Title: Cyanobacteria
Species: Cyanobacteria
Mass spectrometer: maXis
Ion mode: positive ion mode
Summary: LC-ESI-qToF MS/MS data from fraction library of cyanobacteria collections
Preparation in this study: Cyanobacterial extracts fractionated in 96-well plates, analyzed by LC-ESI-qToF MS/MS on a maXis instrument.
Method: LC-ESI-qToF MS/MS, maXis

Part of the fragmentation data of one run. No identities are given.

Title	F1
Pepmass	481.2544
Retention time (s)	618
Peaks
* '479.2443' '100'
* '441.3042' '65'
* '155.0710' '60'
* '479.3815' '53'
* '177.1154' '51'
* '121.0622' '49'
* '258.2797' '48'
* '301.1758' '48'
* '256.2749' '47'
* '265.9777' '45'
* '478.4304' '45'
* '156.9504' '41'
* '353.2028' '41'
* '456.8347' '41'
$$$$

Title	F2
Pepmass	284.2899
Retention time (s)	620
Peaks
* '197.9945' '100'
* '218.2305' '97'
* '105.0707' '94'
* '230.8597' '87'
* '209.1190' '86'
* '129.9848' '81'
* '239.1461' '77'
* '213.2695' '75'
* '216.9201' '73'
* '282.2844' '73'
* '109.1053' '72'
* '232.0466' '72'
* '115.9557' '67'
* '268.2936' '67'
$$$$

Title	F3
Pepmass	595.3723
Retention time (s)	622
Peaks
* '595.3802' '100'
* '456.8408' '18'
* '526.3015' '13'
* '592.3954' '12'
* '525.2806' '10'
* '336.9327' '10'
* '265.9615' '9'
* '434.9071' '9'
* '320.8581' '8'
* '155.0809' '8'
* '458.8575' '8'
* '392.8947' '8'
* '460.8593' '8'
* '327.3318' '7'
$$$$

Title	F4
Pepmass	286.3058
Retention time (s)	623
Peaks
* '284.2954' '100'
* '226.9525' '23'
* '158.9642' '23'
* '284.3257' '19'
* '217.1051' '15'
* '216.9327' '12'
* '162.9610' '12'
* '263.8945' '12'
* '119.0798' '11'
* '111.1227' '11'
* '266.2957' '11'
* '227.9505' '10'
* '175.9782' '10'
* '197.1271' '10'
$$$$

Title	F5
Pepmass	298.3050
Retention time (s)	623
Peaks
* '298.3094' '100'
* '185.8990' '6'
* '215.8933' '6'
* '293.0827' '6'
* '184.8922' '6'
* '158.9564' '5'
* '79.0681' '5'
* '296.2909' '5'
* '162.0527' '5'
$$$$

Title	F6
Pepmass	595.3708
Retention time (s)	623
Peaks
* '593.3340' '100'
* '593.3799' '93'
* '525.2855' '88'
* '226.9511' '85'
* '388.8861' '59'
* '294.9324' '54'
* '362.9301' '54'
* '254.1889' '52'
* '184.8875' '51'
* '466.5377' '51'
* '252.8746' '49'
* '552.9472' '49'
* '284.2874' '48'
* '367.0711' '47'
$$$$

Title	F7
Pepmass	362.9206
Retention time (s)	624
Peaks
* '226.9505' '100'
* '158.9640' '47'
* '361.1070' '14'
* '361.2278' '11'
* '243.9434' '6'
* '301.1825' '6'
* '187.0595' '5'
* '184.8852' '5'
* '295.2263' '5'
* '293.2151' '5'
* '156.9926' '5'
* '161.8374' '5'
* '240.0084' '4'
* '294.2525' '4'
$$$$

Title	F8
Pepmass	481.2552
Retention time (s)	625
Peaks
* '441.2962' '100'
* '271.1472' '56'
* '346.7685' '52'
* '265.9645' '49'
* '229.2776' '48'
* '399.2039' '47'
* '478.3430' '46'
* '242.2831' '44'
* '479.2992' '44'
* '133.0798' '43'
* '359.1334' '42'
* '443.2979' '41'
* '303.1025' '40'
* '245.0575' '39'
$$$$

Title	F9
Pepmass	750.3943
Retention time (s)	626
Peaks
* '709.3802' '100'
* '711.3787' '51'
* '710.3834' '50'
* '712.3835' '20'
* '713.3878' '4'
* '693.3445' '2'
$$$$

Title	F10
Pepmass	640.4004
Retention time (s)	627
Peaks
* '570.3126' '100'
* '158.9630' '93'
* '378.8128' '82'
* '590.3640' '81'
* '514.7890' '73'
* '575.8500' '73'
* '570.4372' '71'
* '225.1107' '69'
* '606.3959' '69'
* '321.3137' '64'
* '430.9231' '64'
* '133.0890' '62'
* '259.1215' '62'
* '282.2892' '62'
$$$$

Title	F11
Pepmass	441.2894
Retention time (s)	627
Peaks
* '439.2411' '100'
* '306.8975' '99'
* '438.2420' '99'
* '304.1363' '75'
* '179.1183' '72'
* '347.1581' '68'
* '210.1131' '65'
* '97.9846' '63'
* '157.0826' '63'
* '201.2395' '62'
* '253.1620' '62'
* '439.3374' '62'
* '101.0056' '59'
* '226.9481' '59'
$$$$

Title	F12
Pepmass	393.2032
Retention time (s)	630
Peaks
* '158.9640' '100'
* '329.1854' '50'
* '373.2287' '41'
* '112.9980' '40'
* '226.9486' '40'
* '349.3347' '40'
* '282.9502' '38'
* '391.1964' '38'
$$$$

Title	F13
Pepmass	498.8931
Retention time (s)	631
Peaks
* '226.9519' '100'
* '158.9638' '24'
* '362.9346' '21'
* '495.5710' '18'
* '442.2932' '14'
* '464.7815' '12'
* '497.3287' '11'
* '496.5719' '10'
* '294.9394' '10'
* '464.2710' '9'
* '320.8694' '9'
* '497.2402' '9'
* '496.2788' '9'
* '497.2734' '9'
$$$$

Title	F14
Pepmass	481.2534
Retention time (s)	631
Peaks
* '441.2946' '100'
* '442.2914' '20'
* '449.7414' '15'
* '479.3104' '13'
* '158.9615' '13'
* '391.1963' '11'
* '439.2972' '10'
* '477.2603' '10'
* '479.3801' '10'
* '461.2910' '10'
* '479.2588' '10'
* '479.4673' '10'
* '303.9073' '9'
* '343.2270' '9'
$$$$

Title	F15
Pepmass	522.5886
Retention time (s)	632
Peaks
* '270.3156' '100'
* '520.5767' '100'
* '388.8552' '70'
* '519.3669' '58'
* '441.2952' '54'
* '252.8726' '49'
* '456.8381' '44'
* '307.1636' '37'
* '389.8564' '37'
* '320.8654' '35'
* '485.2831' '34'
* '519.8056' '33'
* '133.1052' '31'
* '333.1260' '30'
$$$$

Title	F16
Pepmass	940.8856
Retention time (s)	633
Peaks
* '522.5960' '100'
* '523.5970' '49'
* '524.6035' '26'
* '226.9494' '15'
* '498.8963' '13'
* '158.9608' '10'
* '437.1432' '9'
* '522.6860' '8'
* '438.5008' '8'
* '634.8867' '7'
* '721.8931' '6'
* '367.0600' '6'
* '525.6048' '6'
* '647.3273' '6'
$$$$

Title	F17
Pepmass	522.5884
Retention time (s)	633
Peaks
* '520.5822' '100'
* '441.3007' '73'
* '270.3144' '70'
* '388.8545' '53'
* '485.2916' '36'
* '490.3235' '36'
* '519.8211' '34'
* '253.0674' '30'
* '320.8598' '29'
* '442.2947' '28'
* '519.3767' '28'
* '503.3049' '26'
* '314.9742' '25'
* '500.9398' '25'
$$$$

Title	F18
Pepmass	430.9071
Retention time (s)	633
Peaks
* '226.9523' '100'
* '429.3183' '25'
* '158.9614' '20'
* '429.2838' '17'
* '311.3027' '11'
* '228.9524' '7'
* '390.3745' '7'
* '428.2852' '7'
* '429.3555' '7'
* '127.1505' '7'
* '196.9711' '7'
* '115.9687' '6'
* '184.8885' '6'
* '287.1542' '6'
$$$$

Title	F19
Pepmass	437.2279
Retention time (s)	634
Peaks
* '437.2340' '100'
* '434.7749' '8'
* '166.0219' '8'
* '71.9888' '7'
* '300.9810' '7'
* '301.1877' '7'
* '253.8722' '7'
* '271.2199' '7'
* '395.2540' '6'
* '197.9723' '6'
* '371.8231' '6'
* '184.8912' '6'
* '434.3310' '6'
* '185.8966' '6'
$$$$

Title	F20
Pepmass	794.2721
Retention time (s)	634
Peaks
* '441.2975' '100'
* '709.3849' '30'
* '442.2982' '26'
* '226.9527' '23'
* '443.3038' '17'
* '388.8485' '13'
* '438.2888' '13'
* '246.9717' '13'
* '791.5031' '12'
* '781.5420' '12'
* '208.1418' '11'
* '679.9396' '11'
* '789.5580' '11'
* '441.8418' '10'
$$$$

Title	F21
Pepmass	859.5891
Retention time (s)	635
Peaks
* '441.2980' '100'
* '442.3021' '30'
* '443.3063' '9'
* '226.9519' '8'
* '509.5467' '5'
* '508.5813' '4'
* '438.5041' '4'
* '482.3258' '4'
* '315.1617' '3'
* '354.3697' '3'
* '355.3785' '3'
* '439.5075' '2'
$$$$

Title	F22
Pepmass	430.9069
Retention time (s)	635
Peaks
* '226.9517' '100'
* '429.3178' '26'
* '158.9636' '18'
* '429.2545' '12'
* '362.9292' '11'
* '428.7534' '10'
* '429.3746' '9'
* '415.2524' '9'
* '345.1625' '8'
* '230.9869' '8'
* '362.1843' '8'
* '149.0220' '7'
* '396.0733' '7'
* '297.1039' '7'
$$$$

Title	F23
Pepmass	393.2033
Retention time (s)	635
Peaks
* '158.9628' '100'
* '284.2946' '66'
* '362.6807' '62'
* '277.1419' '60'
* '355.3797' '56'
* '391.1908' '54'
* '349.1006' '51'
* '354.3700' '47'
* '189.1042' '43'
* '390.2996' '39'
* '226.9473' '31'
$$$$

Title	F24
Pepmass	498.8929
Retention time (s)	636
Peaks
* '226.9515' '100'
* '159.9670' '17'
* '363.9316' '16'
* '362.9246' '15'
* '496.5744' '15'
* '497.2631' '15'
* '90.9788' '14'
* '188.0984' '14'
* '320.8681' '13'
* '158.9631' '13'
* '495.5689' '13'
* '456.3886' '12'
* '184.8885' '11'
* '463.2899' '11'
$$$$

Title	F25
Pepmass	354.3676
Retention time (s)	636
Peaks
* '284.2931' '100'
* '285.2966' '20'
* '286.3067' '10'
* '312.3267' '9'
* '172.1682' '8'
* '102.1178' '7'
* '144.1410' '7'
* '145.1886' '7'
* '216.9283' '7'
* '338.1615' '7'
* '116.1080' '6'
* '102.0922' '6'
* '128.1082' '6'
* '259.1506' '6'
$$$$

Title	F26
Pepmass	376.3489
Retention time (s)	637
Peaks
* '376.3541' '100'
* '226.9480' '9'
* '362.3356' '9'
* '150.0270' '8'
* '174.9407' '7'
* '242.9344' '7'
* '340.6806' '7'
* '240.8991' '7'
* '90.9749' '6'
* '306.8985' '6'
* '260.8932' '5'
* '312.0418' '5'
* '338.0078' '5'
* '293.1239' '5'
$$$$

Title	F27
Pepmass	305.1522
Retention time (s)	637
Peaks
* '303.1078' '100'
* '249.0275' '60'
* '303.1756' '55'
* '303.1384' '49'
* '95.0867' '43'
* '148.8640' '42'
* '244.9737' '41'
* '135.0040' '39'
* '212.2361' '33'
$$$$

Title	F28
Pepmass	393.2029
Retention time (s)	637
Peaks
* '226.9482' '100'
* '390.3839' '81'
* '159.9618' '63'
* '132.9858' '58'
* '293.2397' '58'
* '324.1529' '58'
* '390.2325' '53'
* '223.0166' '50'
* '262.0164' '49'
* '337.1996' '47'
* '158.9643' '45'
$$$$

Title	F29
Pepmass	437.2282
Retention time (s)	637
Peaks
* '437.2335' '100'
* '184.8866' '16'
* '320.8608' '11'
* '253.8751' '9'
* '435.2621' '9'
* '252.8740' '9'
* '434.7010' '8'
* '348.2047' '8'
* '312.0524' '8'
* '259.0833' '7'
* '186.2303' '7'
* '321.8708' '7'
* '301.1725' '7'
* '435.0609' '6'
$$$$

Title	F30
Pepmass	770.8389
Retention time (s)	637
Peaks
* '226.9517' '100'
* '498.9022' '46'
* '362.9230' '22'
* '158.9644' '19'
* '265.9583' '17'
* '430.9120' '16'
* '354.3747' '16'
* '566.8903' '16'
* '768.8183' '15'
* '613.4119' '12'
* '227.9598' '12'
* '677.7972' '11'
* '200.9770' '11'
* '747.4683' '11'
$$$$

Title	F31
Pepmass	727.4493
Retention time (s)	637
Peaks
* '727.4555' '100'
* '685.4228' '13'
* '291.8611' '11'
* '686.4393' '11'
* '524.8206' '10'
* '226.9543' '9'
* '422.9366' '8'
* '592.8077' '8'
* '456.8340' '8'
* '309.1543' '7'
* '192.1295' '7'
* '252.8800' '7'
* '482.8114' '7'
* '309.1865' '7'
$$$$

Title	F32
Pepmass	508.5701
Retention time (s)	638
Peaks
* '441.2932' '100'
* '442.3029' '33'
* '437.2356' '23'
* '306.8916' '14'
* '226.9474' '12'
* '505.3298' '10'
* '270.3205' '9'
* '438.2328' '9'
* '284.2957' '8'
* '285.3087' '7'
* '422.1233' '7'
* '163.0679' '6'
* '256.2588' '6'
* '356.2392' '6'
$$$$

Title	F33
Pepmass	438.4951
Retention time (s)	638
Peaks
* '237.1497' '100'
* '246.0746' '97'
* '406.7114' '86'
* '315.1526' '85'
* '402.7435' '85'
* '378.3369' '81'
* '435.7669' '78'
* '252.8677' '76'
* '214.2486' '75'
* '250.8557' '75'
* '300.8582' '73'
* '371.1629' '73'
* '436.4278' '71'
* '158.1521' '68'
$$$$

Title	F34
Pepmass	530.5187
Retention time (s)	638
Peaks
* '530.5242' '100'
* '226.9528' '34'
* '398.3597' '17'
* '528.5393' '16'
* '158.9655' '11'
* '363.1543' '11'
* '304.1086' '10'
* '474.0482' '10'
* '108.0849' '10'
* '149.0583' '9'
* '227.9676' '9'
* '459.3141' '8'
* '488.8126' '8'
* '500.2848' '8'
$$$$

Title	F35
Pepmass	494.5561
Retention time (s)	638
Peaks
* '226.9520' '100'
* '491.2941' '31'
* '362.9342' '26'
* '492.2975' '22'
* '255.1261' '22'
* '430.9384' '21'
* '157.0402' '19'
* '242.2401' '19'
* '453.7841' '19'
* '463.2724' '18'
* '491.1652' '18'
* '492.5026' '18'
* '158.9641' '17'
* '459.8133' '17'
$$$$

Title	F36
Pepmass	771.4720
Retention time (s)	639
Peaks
* '226.9517' '100'
* '158.9639' '45'
* '430.9104' '41'
* '498.9032' '35'
* '566.8973' '29'
* '634.8649' '19'
* '441.2864' '17'
* '362.9290' '16'
* '559.8584' '13'
* '519.3651' '13'
* '702.4645' '13'
* '768.7750' '13'
* '768.8405' '13'
* '354.3597' '12'
$$$$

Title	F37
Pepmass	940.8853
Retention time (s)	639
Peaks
* '522.5960' '100'
* '523.5987' '44'
* '441.2897' '20'
* '362.9294' '18'
* '226.9517' '12'
* '438.5138' '12'
* '524.6031' '10'
* '158.9596' '10'
* '242.9344' '9'
* '117.0987' '9'
* '395.9186' '9'
* '573.1315' '9'
* '379.9413' '9'
* '333.9438' '9'
$$$$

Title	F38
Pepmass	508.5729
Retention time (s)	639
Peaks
* '508.5791' '100'
* '441.2980' '26'
* '442.3000' '9'
* '306.8959' '4'
* '226.9501' '4'
* '256.2643' '3'
* '286.3048' '3'
* '505.3214' '3'
* '437.2367' '3'
* '394.1664' '2'
* '475.7921' '2'
* '220.9410' '2'
* '464.5115' '2'
* '151.0698' '2'
$$$$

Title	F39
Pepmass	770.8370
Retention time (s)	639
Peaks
* '226.9509' '100'
* '158.9629' '54'
* '430.9144' '36'
* '441.9713' '15'
* '634.8741' '14'
* '498.9076' '13'
* '401.9332' '12'
* '441.2938' '12'
* '219.1371' '12'
* '239.9626' '11'
* '339.9024' '11'
* '594.4341' '11'
* '769.2216' '11'
* '449.3155' '11'
$$$$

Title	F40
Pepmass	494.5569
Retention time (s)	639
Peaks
* '226.9473' '100'
* '492.2969' '52'
* '158.9638' '42'
* '463.7911' '25'
* '491.2145' '25'
* '492.5248' '24'
* '289.1339' '24'
* '359.1151' '23'
* '369.2216' '23'
* '362.9289' '22'
* '242.2791' '22'
* '373.7982' '22'
* '357.2845' '21'
* '212.0565' '20'
$$$$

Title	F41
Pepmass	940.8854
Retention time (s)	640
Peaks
* '522.5943' '100'
* '523.6006' '76'
* '634.8663' '23'
* '226.9513' '21'
* '362.9273' '17'
* '660.8127' '11'
* '430.9146' '11'
* '524.6063' '10'
* '498.8951' '10'
* '936.6072' '9'
* '508.5769' '9'
* '90.9769' '9'
* '524.8225' '9'
* '567.8810' '8'
$$$$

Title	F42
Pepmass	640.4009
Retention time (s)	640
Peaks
* '640.4088' '100'
* '506.9221' '21'
* '304.9805' '21'
* '570.3082' '21'
* '147.0846' '19'
* '599.1211' '18'
* '638.3968' '18'
* '442.3009' '17'
* '355.8864' '17'
* '431.8994' '17'
* '161.0184' '16'
* '237.0640' '16'
* '596.5857' '16'
* '252.8805' '15'
$$$$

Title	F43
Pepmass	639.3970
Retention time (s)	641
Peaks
* '639.4054' '100'
* '283.2606' '27'
* '226.9547' '23'
* '363.9212' '12'
* '569.3132' '12'
* '146.9133' '11'
* '637.8882' '11'
* '637.4258' '11'
* '226.1186' '10'
* '227.2033' '10'
* '265.9634' '10'
* '337.1451' '10'
* '401.9413' '10'
* '301.1969' '10'
$$$$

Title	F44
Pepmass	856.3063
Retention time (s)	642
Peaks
* '441.2969' '100'
* '438.5017' '32'
* '442.3007' '26'
* '226.9514' '15'
* '439.5074' '15'
* '473.3079' '7'
* '443.3002' '7'
* '430.9089' '6'
* '440.5126' '6'
* '339.8952' '5'
* '441.2018' '5'
* '854.6191' '5'
* '293.1752' '5'
* '485.3604' '4'
$$$$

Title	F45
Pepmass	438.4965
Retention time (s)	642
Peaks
* '301.1745' '100'
* '214.2519' '71'
* '371.1617' '64'
* '253.8816' '55'
* '315.1522' '51'
* '431.9242' '49'
* '244.1770' '47'
* '410.1104' '46'
* '148.0492' '45'
* '133.0961' '44'
* '329.1206' '44'
* '347.7891' '44'
* '240.2648' '43'
* '436.2223' '41'
$$$$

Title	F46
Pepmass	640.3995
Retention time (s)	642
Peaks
* '640.4036' '100'
* '637.4362' '31'
* '570.3192' '25'
* '637.3945' '22'
* '525.2831' '20'
* '265.9652' '19'
* '339.0480' '19'
* '378.1938' '18'
* '636.4310' '18'
* '158.9716' '18'
* '397.4290' '18'
* '432.9133' '18'
* '562.3998' '18'
* '162.9968' '18'
$$$$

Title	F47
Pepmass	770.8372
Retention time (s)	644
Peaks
* '226.9515' '100'
* '498.9026' '57'
* '158.9636' '33'
* '362.9209' '23'
* '566.8846' '23'
* '430.9155' '20'
* '227.9513' '16'
* '560.1415' '15'
* '634.8599' '14'
* '438.2679' '14'
* '693.4581' '14'
* '452.7860' '13'
* '388.2342' '13'
* '621.9140' '13'
$$$$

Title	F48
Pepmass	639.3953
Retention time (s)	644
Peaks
* '226.9455' '100'
* '637.3871' '99'
* '448.3206' '70'
* '475.1977' '68'
* '368.9618' '67'
* '404.9076' '67'
* '158.9624' '64'
* '527.8226' '59'
* '249.2634' '58'
* '607.8733' '58'
* '258.2929' '56'
* '282.3248' '56'
* '323.2151' '56'
* '637.2952' '56'
$$$$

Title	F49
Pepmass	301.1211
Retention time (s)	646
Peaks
* '184.8912' '100'
* '299.1763' '55'
* '299.1109' '52'
* '232.9878' '38'
* '163.1495' '34'
* '258.2866' '33'
* '217.8928' '32'
* '259.2951' '32'
* '298.3506' '31'
* '299.2451' '31'
* '299.3286' '30'
* '243.1116' '27'
* '263.9695' '26'
* '162.9055' '25'
$$$$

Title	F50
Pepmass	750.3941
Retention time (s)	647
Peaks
* '709.3788' '100'
* '711.3809' '47'
* '710.3835' '42'
* '712.3802' '16'
* '746.8428' '5'
* '713.3878' '5'
* '226.9518' '4'
* '693.3504' '3'
* '694.3566' '3'
* '747.8572' '3'
* '186.1218' '2'
* '748.8488' '2'
$$$$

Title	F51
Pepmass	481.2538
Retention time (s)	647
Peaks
* '441.2966' '100'
* '442.2969' '39'
* '478.3177' '28'
* '478.2524' '14'
* '240.8976' '13'
* '226.9483' '12'
* '343.7698' '11'
* '122.0916' '11'
* '383.4722' '11'
* '478.5136' '10'
* '141.0576' '10'
* '167.0492' '10'
* '479.2976' '10'
* '260.8934' '9'
$$$$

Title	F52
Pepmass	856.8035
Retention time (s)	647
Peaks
* '441.2944' '100'
* '438.5021' '72'
* '226.9532' '29'
* '439.5099' '23'
* '442.2974' '16'
* '430.9116' '14'
* '240.1599' '10'
* '483.7129' '9'
* '133.0880' '8'
* '854.5763' '8'
* '158.9654' '8'
* '723.6753' '8'
* '854.6923' '8'
* '296.8535' '8'
$$$$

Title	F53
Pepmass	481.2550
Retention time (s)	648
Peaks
* '481.2610' '100'
* '441.2950' '51'
* '442.2961' '15'
* '244.0433' '5'
* '467.4159' '4'
* '452.2694' '4'
* '144.0757' '4'
* '423.6994' '4'
* '289.1847' '4'
* '451.2415' '4'
* '149.0213' '4'
* '382.3429' '4'
* '411.7324' '4'
* '225.2276' '4'
$$$$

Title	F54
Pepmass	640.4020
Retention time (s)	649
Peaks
* '301.1718' '100'
* '569.3239' '83'
* '637.5363' '82'
* '209.1077' '79'
* '220.9588' '77'
* '489.3235' '77'
* '283.2692' '76'
* '136.1141' '74'
* '297.2068' '71'
* '158.9692' '68'
* '570.8661' '68'
* '295.3124' '67'
* '460.2960' '67'
* '523.7791' '67'
$$$$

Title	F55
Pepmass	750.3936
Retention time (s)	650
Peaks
* '709.3795' '100'
* '711.3770' '61'
* '710.3832' '55'
* '712.3840' '38'
* '226.9515' '10'
* '713.3834' '9'
* '746.8444' '8'
* '694.3518' '8'
* '135.0227' '7'
* '636.9138' '6'
* '747.8608' '5'
* '736.5236' '5'
* '699.0568' '5'
* '504.8544' '5'
$$$$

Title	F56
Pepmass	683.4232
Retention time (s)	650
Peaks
* '226.9513' '100'
* '158.9623' '34'
* '613.3412' '33'
* '542.7003' '29'
* '430.9157' '29'
* '548.9823' '29'
* '681.4332' '29'
* '325.0535' '28'
* '175.1374' '27'
* '470.8433' '26'
* '362.8971' '25'
* '563.4298' '25'
* '660.8016' '25'
* '205.1065' '24'
$$$$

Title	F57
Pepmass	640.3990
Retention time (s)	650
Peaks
* '373.7485' '100'
* '637.4347' '97'
* '434.2649' '87'
* '155.0713' '85'
* '638.3613' '81'
* '572.6798' '79'
* '376.2151' '75'
* '553.2911' '75'
* '303.1484' '73'
* '508.9314' '72'
* '215.1254' '70'
* '221.1217' '70'
* '127.0406' '69'
* '301.1822' '67'
$$$$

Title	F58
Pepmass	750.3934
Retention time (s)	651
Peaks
* '709.3788' '100'
* '711.3814' '47'
* '710.3840' '42'
* '712.3849' '26'
* '746.8437' '13'
* '747.8539' '11'
* '226.9519' '8'
* '713.3835' '6'
* '748.8474' '6'
* '693.3463' '5'
* '455.3094' '4'
* '683.4252' '4'
* '362.9241' '4'
* '748.2954' '4'
$$$$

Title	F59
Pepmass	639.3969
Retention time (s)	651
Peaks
* '639.4039' '100'
* '570.3272' '11'
* '569.3146' '11'
* '430.9055' '9'
* '636.4221' '8'
* '311.2937' '8'
* '553.2911' '7'
* '573.3274' '7'
* '287.1492' '7'
* '158.9661' '7'
* '469.9279' '7'
* '199.0884' '7'
* '301.1724' '7'
* '539.3713' '7'
$$$$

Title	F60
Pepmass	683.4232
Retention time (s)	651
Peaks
* '683.4327' '100'
* '158.9656' '11'
* '680.4604' '11'
* '613.3336' '9'
* '614.3579' '9'
* '430.9132' '9'
* '242.9253' '8'
* '337.1378' '8'
* '296.2024' '8'
* '226.9540' '7'
* '554.3532' '7'
* '572.1176' '7'
* '386.8668' '7'
* '670.4238' '7'
$$$$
